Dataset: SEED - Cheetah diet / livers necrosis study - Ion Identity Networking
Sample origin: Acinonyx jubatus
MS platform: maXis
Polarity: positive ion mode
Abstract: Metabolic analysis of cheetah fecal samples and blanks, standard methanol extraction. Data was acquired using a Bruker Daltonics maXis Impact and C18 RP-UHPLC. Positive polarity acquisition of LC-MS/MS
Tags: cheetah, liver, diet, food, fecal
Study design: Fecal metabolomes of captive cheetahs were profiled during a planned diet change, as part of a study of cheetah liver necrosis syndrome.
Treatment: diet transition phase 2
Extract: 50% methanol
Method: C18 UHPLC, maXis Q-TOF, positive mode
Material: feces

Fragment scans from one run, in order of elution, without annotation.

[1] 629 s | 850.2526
m/z 223.0643;196 281.0517;180 285.0109;126 299.0623;279 341.0166;111 355.0710;999 356.0709;257 357.0674;157 359.0290;274 371.1026;335 372.1029;125 429.0881;177 430.0882;103 445.1198;123

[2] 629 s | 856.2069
m/z 190.9010;211 223.0641;99 299.0651;189 300.0613;101 355.0708;293 356.0661;287 357.0686;363 358.0659;146 360.0259;87 361.0305;107 371.0977;150 373.0971;148 431.0881;127 856.2031;999

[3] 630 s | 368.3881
m/z 299.0645;43 368.3885;999

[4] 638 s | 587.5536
m/z 82.9462;45 190.9029;46 558.0179;50 587.5487;999

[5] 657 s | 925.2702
m/z 223.0640;154 281.0528;130 285.0108;159 299.0618;271 341.0173;113 355.0700;999 356.0716;343 357.0691;180 359.0288;274 371.1008;480 372.1025;175 429.0879;337 445.1214;132 922.0081;200

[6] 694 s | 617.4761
m/z 90.9745;15 175.0351;14 191.0342;15 393.9763;28 413.9957;13 415.9726;13 477.9918;33 540.0081;116 558.0233;22 559.5172;999 560.5206;304 561.5302;93 615.5808;79

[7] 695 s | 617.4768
m/z 393.9760;15 477.9926;26 494.0182;14 540.0074;53 558.0242;18 559.3761;16 559.5186;999 560.5212;373 561.5255;77 615.5837;52

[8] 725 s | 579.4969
m/z 80.9476;78 184.8864;95 208.8937;42 216.9210;88 242.8494;70 256.8218;44 576.4148;51 577.4103;53 579.4949;999
